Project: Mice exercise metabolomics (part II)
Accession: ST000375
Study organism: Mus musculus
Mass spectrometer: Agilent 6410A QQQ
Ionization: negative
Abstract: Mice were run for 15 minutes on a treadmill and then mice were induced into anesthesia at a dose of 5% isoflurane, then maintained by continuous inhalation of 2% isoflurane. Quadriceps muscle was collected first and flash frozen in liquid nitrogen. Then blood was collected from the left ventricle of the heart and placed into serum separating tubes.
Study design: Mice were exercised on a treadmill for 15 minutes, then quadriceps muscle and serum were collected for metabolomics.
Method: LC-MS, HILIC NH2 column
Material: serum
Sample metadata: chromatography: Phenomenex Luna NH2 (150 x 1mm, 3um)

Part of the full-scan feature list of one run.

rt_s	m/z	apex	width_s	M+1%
1833	193.058	2.9e3	104	14
1846	232.928	1.2e4	105	-
1852	207.073	1.8e4	109	-
1854	248.976	6.0e3	12	-
1856	172.961	9.2e3	105	-
1860	261.063	3.8e3	10	20
1872	208.075	2.6e3	51	-
1877	261.060	4.5e3	60	-
1878	285.104	4.3e3	244	16
1882	248.976	6.5e3	56	-
1886	286.915	7.6e3	109	-
1890	248.047	2.4e3	53	-
1902	193.057	3.1e3	105	-
1903	157.126	3.2e3	108	-
1903	208.073	2.9e3	50	-
1906	283.268	3.8e3	243	26
1906	194.908	2.4e3	46	-
1910	154.950	4.4e3	93	-
1910	261.058	4.1e3	8	-
1911	417.076	2.4e3	136	-
1921	175.046	2.6e4	93	-
1927	248.975	7.1e3	36	-
1927	134.897	2.3e3	91	-
1929	249.041	7.4e3	108	-
1935	255.236	7.6e3	107	20
1944	247.044	1.6e4	109	-
1950	980.017	1.0e5	106	20
1951	955.973	5.1e4	69	19
1951	805.986	2.3e4	3	-
1953	283.275	3.8e3	6	-
1953	208.081	2.8e3	5	-
1954	172.968	7.9e3	6	-
1955	249.047	6.9e3	4	12
1956	175.054	2.5e4	6	13
1956	247.052	1.6e4	6	-
1956	154.958	3.9e3	6	-
1957	248.984	6.9e3	6	-
1957	288.920	3.0e3	6	-
1962	261.059	4.4e3	14	-
1963	232.928	9.1e3	9	-
1963	193.055	2.4e3	8	18
1965	157.124	2.5e3	8	-
1966	285.102	4.1e3	7	-
1968	255.236	7.6e3	101	-
1974	261.061	4.6e3	31	-
1977	283.267	3.6e3	38	-
1977	248.047	2.4e3	26	-
1980	176.048	4.0e3	26	-
1981	288.913	3.3e3	34	-
1982	193.058	3.0e3	37	-
1987	232.928	9.6e3	108	-
2000	288.912	3.3e3	104	-
2000	248.047	2.4e3	68	-
2005	193.059	2.6e3	17	-
2006	248.050	2.5e3	13	-
2016	208.073	2.5e3	11	-
2040	288.914	2.7e3	7	-
2046	193.057	3.0e3	53	-
2052	157.126	3.1e3	106	-
2052	176.046	2.9e3	11	-
